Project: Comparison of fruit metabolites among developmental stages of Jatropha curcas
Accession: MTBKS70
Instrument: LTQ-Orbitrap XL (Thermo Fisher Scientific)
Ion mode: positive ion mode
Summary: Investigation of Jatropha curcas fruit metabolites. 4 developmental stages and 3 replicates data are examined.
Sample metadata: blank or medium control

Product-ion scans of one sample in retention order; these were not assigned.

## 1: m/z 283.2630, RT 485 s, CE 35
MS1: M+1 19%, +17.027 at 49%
strong (>30%): 247.2554 265.2419
medium (5-30%): 95.1224 97.0583 107.0631 109.1395 121.0873 123.1198 135.1057 137.1495 149.1044 165.1718 266.9854
weak (<5%): 111.0323 124.9898 155.0713 169.1334 241.0951

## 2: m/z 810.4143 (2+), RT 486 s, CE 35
strong (>30%): 680.0768 736.3846 737.1247 1164.4309
medium (5-30%): 666.0748 681.0211 722.4343 723.0995 727.9918 788.0214 788.8995 793.0984 793.9077 801.7285 994.3320 1065.4026 1066.3912 1165.5348 1166.4827 1221.4691 1222.4460
weak (<5%): 308.2137 456.2938 667.2643 780.3301 802.5529 1223.6946

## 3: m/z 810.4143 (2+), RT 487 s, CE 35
strong (>30%): 679.8029 680.4979 736.3349 737.0802 801.7969
medium (5-30%): 308.2475 666.0745 681.5015 722.3315 723.0752 727.9749 738.0992 787.8878 788.6597 793.0987 793.8856 802.6584 994.4900 1065.4445 1066.5332 1164.4651 1165.5211 1166.5244 1221.5481 1222.5645
weak (<5%): 666.9465 671.2643 995.4721

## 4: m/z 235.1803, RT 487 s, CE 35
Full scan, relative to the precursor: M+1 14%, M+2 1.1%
strong (>30%): 86.0524
medium (5-30%): 166.0407
weak (<5%): 151.0277

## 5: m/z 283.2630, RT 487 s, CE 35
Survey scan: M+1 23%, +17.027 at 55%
strong (>30%): 247.1881 265.1818
medium (5-30%): 95.0730 97.0934 107.1000 109.0509 121.0473 123.0751 135.1234 137.1745 149.1947 151.0980 163.1382 165.1222 169.0642 266.8410
weak (<5%): 111.0661 237.1483 241.1116

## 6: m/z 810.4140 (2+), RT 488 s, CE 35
strong (>30%): 679.8738 736.5595
medium (5-30%): 666.1209 680.6199 722.3521 723.1318 737.5217 788.0585 801.8869 1065.5520 1164.5138 1165.5455 1221.6011 1222.5396
weak (<5%): 727.7850 789.0248 793.0316 994.3806 1066.5076 1166.4905

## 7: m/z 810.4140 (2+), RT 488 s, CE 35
strong (>30%): 736.6011
medium (5-30%): 666.0536 679.8736 680.5535 722.3572 723.1088 737.5788 788.0870 801.7825 802.5386 1065.4995 1164.4673 1165.5549 1221.4812
weak (<5%): 681.5400 788.9251 793.1304 793.9968 994.4401 1066.5741 1166.5333 1222.5452

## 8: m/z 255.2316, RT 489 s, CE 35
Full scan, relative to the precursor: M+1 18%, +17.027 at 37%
strong (>30%): 237.1783
medium (5-30%): 81.0488 95.0861 97.0830 109.0864 121.1593 123.0356 127.1399 135.1019 137.1158 141.1178 149.1585 163.1931
weak (<5%): 85.1005 93.1157 99.0439 111.1266 113.0393 125.1570 177.1659 212.9955

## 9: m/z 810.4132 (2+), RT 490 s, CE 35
strong (>30%): 680.0666 736.6099
medium (5-30%): 665.8738 666.5190 681.0523 722.6035 737.6015 788.1297 793.1142 801.7936 1065.4629 1164.4604 1165.4918 1221.4795 1222.5667
weak (<5%): 727.7886 794.1407 994.3282 1066.4968

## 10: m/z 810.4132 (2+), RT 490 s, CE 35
strong (>30%): 736.6212
medium (5-30%): 665.8740 666.5771 679.8093 680.5328 722.6703 737.6238 788.0773 802.0750 1065.3777 1164.4934 1165.5259 1221.5085 1222.5156
weak (<5%): 681.5260 723.5955 789.0245 793.2002 794.0595 801.4415 994.3467 1066.4181 1166.5029

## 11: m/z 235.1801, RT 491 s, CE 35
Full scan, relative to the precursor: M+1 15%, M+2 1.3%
strong (>30%): 86.0749
medium (5-30%): 87.0407 166.1073

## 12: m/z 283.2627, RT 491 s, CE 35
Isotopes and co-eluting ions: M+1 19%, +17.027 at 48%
strong (>30%): 247.2115 265.1982
medium (5-30%): 95.0604 107.0699 109.0640 121.1323 123.1662 135.1149 149.1664 163.1625 165.1200 177.1563 267.0632
weak (<5%): 93.1240 111.1071 155.1055 169.0497 241.2318

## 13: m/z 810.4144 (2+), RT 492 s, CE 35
strong (>30%): 679.8953 680.6362 736.3723 737.1188
medium (5-30%): 666.1198 667.0301 722.6247 727.6920 787.7947 788.6065 793.3504 794.1910 801.7413 994.3572 1065.4574 1066.5039 1164.4717 1165.5320 1166.4797 1221.4504 1222.5560
weak (<5%): 308.1976 456.2260 723.4406 728.5195 802.6031 995.3760 1223.5516

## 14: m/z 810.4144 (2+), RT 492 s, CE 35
strong (>30%): 680.0907 736.3606 737.0849 801.9525 1164.4319
medium (5-30%): 666.1041 681.0655 722.6378 728.1949 738.0876 787.8257 788.5415 793.1584 794.1015 994.4277 1065.4380 1066.4187 1165.5454 1166.5276 1221.4924 1222.5664
weak (<5%): 308.1844 456.3174 555.2225 681.8704 723.5961 995.4300

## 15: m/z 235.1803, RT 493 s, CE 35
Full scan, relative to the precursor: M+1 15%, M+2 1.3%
strong (>30%): 86.0815
medium (5-30%): 87.0533 166.0831

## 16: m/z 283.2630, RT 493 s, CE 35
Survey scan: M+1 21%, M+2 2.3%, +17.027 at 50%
strong (>30%): 247.2455 265.1632
medium (5-30%): 95.0704 109.0365 123.1336 135.1151 137.0833 149.1350 151.1977 163.1779 165.1897 169.0883 177.2182 191.1971 267.0968
weak (<5%): 93.0851 241.0992

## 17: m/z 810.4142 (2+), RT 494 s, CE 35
strong (>30%): 679.8256 680.6328 736.5739
medium (5-30%): 666.1675 722.3495 723.2003 737.5199 787.8635 788.4651 793.1641 801.9523 1065.4536 1164.5256 1165.4753 1221.5247 1222.5400
weak (<5%): 667.0956 727.6216 794.1454 994.3828 1066.4658 1166.5066

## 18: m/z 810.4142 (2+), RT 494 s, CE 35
strong (>30%): 680.0485 736.4099 737.0184 801.9240 1164.4943
medium (5-30%): 666.0495 666.9716 681.1163 722.4145 723.1563 738.0331 788.1287 789.1790 793.5727 994.4152 1065.3691 1066.4344 1165.5565 1166.4648 1221.4911 1222.4904
weak (<5%): 308.3042 456.1981 728.1518 729.0511 995.3636

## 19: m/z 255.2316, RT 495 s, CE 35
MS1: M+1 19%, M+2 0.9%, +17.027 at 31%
strong (>30%): 219.2441 237.1968
medium (5-30%): 81.1008 95.0779 97.0596 109.0695 121.1571 123.1535 135.1791 137.1711 141.1826 149.1134 163.1015 177.1816
weak (<5%): 83.0768 85.0120 99.0080 127.1202 153.0281 212.9779 225.2379

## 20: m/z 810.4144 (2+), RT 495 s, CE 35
strong (>30%): 679.9009 680.5580 736.3309 737.0674
medium (5-30%): 666.0789 722.7062 727.6362 737.9687 787.9879 788.9779 793.5418 801.7382 994.3902 1065.3696 1066.4429 1164.4302 1165.4712 1166.5513 1221.5112 1222.5022
weak (<5%): 308.1835 456.1786 538.2269 666.9727 723.5516 728.5224 802.5242 995.4448

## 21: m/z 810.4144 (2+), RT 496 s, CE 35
strong (>30%): 680.0670 736.6015
medium (5-30%): 665.7685 681.0616 722.6343 737.6022 787.8250 788.5392 801.7816 802.5085 1065.4785 1164.4702 1165.5227 1221.5402
weak (<5%): 666.5371 723.5684 793.1663 994.3538 1066.5391 1166.5353 1222.5613

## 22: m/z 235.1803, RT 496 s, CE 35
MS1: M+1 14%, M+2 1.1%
strong (>30%): 86.0510
medium (5-30%): 87.0799 166.1536
weak (<5%): 151.0876

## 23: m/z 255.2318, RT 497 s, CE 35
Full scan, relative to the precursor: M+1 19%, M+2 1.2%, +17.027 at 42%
strong (>30%): 219.2625 237.1437
medium (5-30%): 81.0815 83.0308 95.1226 109.0613 121.0778 127.1099 135.1379 137.1353 141.1147 149.1051 163.0974
weak (<5%): 78.9886 85.0741 93.0558 99.1330 111.1453 139.1333 171.0986 177.2310 209.1465 212.9888 214.0540 225.1790

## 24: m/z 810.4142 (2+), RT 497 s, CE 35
strong (>30%): 736.5736
medium (5-30%): 665.8536 666.5488 679.7697 680.5370 722.6215 737.6074 788.0949 793.5610 801.9462 1065.3751 1164.5166 1165.5581 1221.4928 1222.5474
weak (<5%): 723.6104 727.6966 788.8994 994.4537 1066.3925 1166.4900

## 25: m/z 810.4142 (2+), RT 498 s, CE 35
strong (>30%): 680.0937 736.5991
medium (5-30%): 666.1481 680.9150 722.3398 723.0720 737.6391 788.1326 793.4141 802.0134 994.3851 1065.4722 1164.4628 1165.4622 1221.4779 1222.5574
weak (<5%): 456.2720 789.1030 1066.4561 1166.4338

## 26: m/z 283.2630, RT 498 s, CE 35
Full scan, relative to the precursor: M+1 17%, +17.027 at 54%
strong (>30%): 247.2242 265.2758
medium (5-30%): 93.0097 97.0771 121.1349 123.1096 137.1429 149.1910 151.1493 163.1162 165.2029 169.1773 177.1101 191.2223 267.0421
weak (<5%): 107.0838 111.0341 155.1333 223.0286 224.9902 241.0462

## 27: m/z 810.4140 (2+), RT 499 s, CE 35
strong (>30%): 680.1052 736.5599
medium (5-30%): 666.0620 680.9135 722.7056 737.5272 787.8669 788.6942 793.4899 801.7808 1065.4750 1164.4572 1165.5317 1221.4993 1222.5974
weak (<5%): 667.0292 723.5151 727.8261 994.3936 1066.4316 1166.5305

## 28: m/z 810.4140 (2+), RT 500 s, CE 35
strong (>30%): 680.1836 736.3170 737.0148 788.3051 801.8008
medium (5-30%): 666.0716 681.5151 722.6957 727.7244 737.9824 793.2619 802.5350 994.4034 1065.4808 1066.4056 1164.4304 1165.5139 1166.5415 1221.4785 1222.5454
weak (<5%): 308.2645 456.2407 667.0937 679.4882 723.6317 787.6695 794.0643 1223.6549

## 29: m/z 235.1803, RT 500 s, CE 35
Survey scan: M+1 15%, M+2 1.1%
strong (>30%): 86.0828
medium (5-30%): 87.0688 166.0741
weak (<5%): 151.0596

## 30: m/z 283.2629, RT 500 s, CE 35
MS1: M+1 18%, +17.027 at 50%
strong (>30%): 247.2272 265.1992
medium (5-30%): 95.0590 97.1153 109.0534 121.1227 123.0915 135.1449 149.1100 151.1240 163.0986 165.0660 177.2108 191.1489 266.9902
weak (<5%): 107.1287 111.0460 137.1453 155.1120 169.0641 241.1011

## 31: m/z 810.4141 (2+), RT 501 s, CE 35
strong (>30%): 680.0327 736.6094
medium (5-30%): 665.8234 666.5967 681.0770 722.6487 737.5444 788.1163 793.1565 801.7747 1065.4290 1164.4585 1165.4680 1221.5858 1222.6873
weak (<5%): 788.9859 794.0258 994.4136 1066.4933 1166.5193

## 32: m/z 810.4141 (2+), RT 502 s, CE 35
strong (>30%): 679.9008 680.5437 736.2850 737.1070 802.0187
medium (5-30%): 666.0351 681.5547 722.3286 723.0508 788.0621 789.0003 793.2350 801.4127 994.4781 1065.4375 1066.4709 1164.4500 1165.5339 1166.4951 1221.5415 1222.5173
weak (<5%): 308.1478 456.1577 666.8803 727.7839 794.0474 995.4826 1223.4521

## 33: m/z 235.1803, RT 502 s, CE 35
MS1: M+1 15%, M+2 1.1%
strong (>30%): 86.0535
medium (5-30%): 166.0802
weak (<5%): 87.0419 151.0593

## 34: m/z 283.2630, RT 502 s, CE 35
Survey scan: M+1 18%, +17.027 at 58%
strong (>30%): 247.2449 265.1722
medium (5-30%): 95.0335 107.1009 109.0523 121.1410 123.0327 135.1184 137.0732 149.0862 151.1152 163.1806 165.1465 169.0389 177.1341 191.2466 267.0547
weak (<5%): 93.0984 111.0524 241.1419

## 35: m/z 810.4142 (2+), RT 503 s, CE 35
strong (>30%): 680.0413 736.5830
medium (5-30%): 666.1082 681.0663 722.5197 737.5186 788.1132 793.5950 801.7837 1065.4312 1164.4600 1165.5017 1221.4539 1222.4390
weak (<5%): 308.2209 667.0516 789.0723 994.4023 1066.5151 1166.5341

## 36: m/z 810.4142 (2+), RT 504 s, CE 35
strong (>30%): 736.5578
medium (5-30%): 666.1081 679.8227 680.6721 722.6611 737.5686 787.8388 788.5169 801.8359 802.5511 1065.4279 1164.5044 1165.4824 1221.4952
weak (<5%): 793.2058 794.0167 994.4517 1066.4895 1166.5875 1222.5549

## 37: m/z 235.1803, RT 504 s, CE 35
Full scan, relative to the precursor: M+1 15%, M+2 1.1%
strong (>30%): 86.0712
medium (5-30%): 87.0458 166.1192
weak (<5%): 220.9921

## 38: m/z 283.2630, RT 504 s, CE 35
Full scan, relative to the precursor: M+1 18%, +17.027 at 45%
strong (>30%): 247.2095 265.2006
medium (5-30%): 95.0682 97.0871 107.0120 109.0962 121.0201 123.1251 149.1308 151.1467 163.0828 177.2271 191.1142 241.1596 266.9841
weak (<5%): 111.1510 169.0433

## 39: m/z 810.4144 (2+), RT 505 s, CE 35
strong (>30%): 680.0342 736.3771 737.1154 1164.4630
medium (5-30%): 666.1177 680.9907 722.6133 723.4958 728.0750 788.0986 788.9836 793.1012 801.9097 994.4075 1065.4440 1066.4836 1165.5317 1166.5342 1221.5643 1222.6238
weak (<5%): 308.1738 439.2597 456.2297 667.1218 794.0004 995.3857 1067.5256

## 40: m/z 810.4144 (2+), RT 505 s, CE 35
strong (>30%): 680.0950 736.5923 801.9633
medium (5-30%): 665.8188 666.5350 681.0165 722.6204 737.6752 788.3989 793.5948 1065.4336 1066.4197 1164.4996 1165.4642 1166.4840 1221.4913 1222.5664
weak (<5%): 728.0584 994.4753

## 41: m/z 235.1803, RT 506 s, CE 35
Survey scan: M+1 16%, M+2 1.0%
strong (>30%): 86.0604
medium (5-30%): 87.0453 166.0383
weak (<5%): 151.0163

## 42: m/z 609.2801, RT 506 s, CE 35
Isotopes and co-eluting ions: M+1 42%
strong (>30%): 397.2134 398.2339 448.2123 449.2451 578.2838
medium (5-30%): 195.0803 196.1629 236.1277 365.2850 366.2543 368.2634 369.2721 436.2715 437.2818 577.2711 592.2395
weak (<5%): 174.1202 237.1966 434.1688 435.2928 593.2405

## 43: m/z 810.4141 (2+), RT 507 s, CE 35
strong (>30%): 679.8710 736.5579
medium (5-30%): 666.1407 680.5695 722.3227 723.1558 737.4499 787.7833 788.4929 793.2563 801.9306 1065.4368 1164.5305 1165.5208 1221.5851 1222.6156
weak (<5%): 308.2325 681.6069 738.1008 794.2574 994.4409 1066.4327 1166.5359

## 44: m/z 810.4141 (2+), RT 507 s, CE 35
strong (>30%): 736.5695
medium (5-30%): 666.0749 679.7885 680.5335 722.6548 737.5864 787.8870 788.7164 793.5756 802.0605 1065.4309 1164.4369 1165.5408 1221.4297 1222.4727
weak (<5%): 456.1643 681.4885 723.6481 801.3920 995.4534 1066.4604 1166.5016

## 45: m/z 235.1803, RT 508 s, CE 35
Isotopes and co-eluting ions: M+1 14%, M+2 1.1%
strong (>30%): 86.0169
medium (5-30%): 87.1002 166.0808
weak (<5%): 151.0278 221.0693

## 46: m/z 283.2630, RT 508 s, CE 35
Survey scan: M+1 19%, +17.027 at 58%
strong (>30%): 247.2151 265.1508
medium (5-30%): 93.0597 95.1221 97.0511 107.0793 109.0552 121.1022 123.1479 135.1497 149.1645 151.0688 163.1846 177.1781 191.1433 266.9721
weak (<5%): 111.0688 155.1060 169.1038 225.0680 241.0582

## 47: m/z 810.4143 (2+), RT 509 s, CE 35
strong (>30%): 680.0799 736.3870 737.0496
medium (5-30%): 665.9000 666.6699 681.0750 722.6782 737.9578 788.0810 793.6068 801.7936 994.4100 1065.4583 1066.3667 1164.5188 1165.5667 1166.5029 1221.5466 1222.5708
weak (<5%): 308.1619 456.1793 555.2514 728.0508 789.1155 792.7285 995.4148

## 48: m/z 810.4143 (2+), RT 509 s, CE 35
strong (>30%): 736.6037
medium (5-30%): 666.0819 679.8063 680.4091 681.0999 722.6761 737.5371 788.1209 801.8039 802.5349 1065.4963 1164.4512 1165.5010 1221.5129
weak (<5%): 667.0812 723.5528 793.0982 793.9893 994.4538 1066.4924 1166.5839 1222.5017

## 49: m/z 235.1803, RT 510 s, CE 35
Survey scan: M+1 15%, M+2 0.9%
strong (>30%): 86.0423
medium (5-30%): 87.0558 166.0681
weak (<5%): 151.1444

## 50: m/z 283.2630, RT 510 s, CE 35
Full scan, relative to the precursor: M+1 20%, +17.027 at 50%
strong (>30%): 247.2680 265.1816
medium (5-30%): 95.0821 97.0941 109.1492 121.0698 135.1253 137.1551 151.0892 163.1201 165.1251 177.1838 191.1819 266.9836
weak (<5%): 111.0222 125.1297 155.0193 183.1070 225.0436 241.1820

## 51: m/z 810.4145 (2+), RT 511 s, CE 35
strong (>30%): 680.0693 736.6022
medium (5-30%): 666.0904 680.9084 722.6098 737.5792 788.0854 793.1767 801.8098 1065.4867 1066.5631 1164.4764 1165.5035 1221.5525
weak (<5%): 994.3477 1166.5018 1222.5699
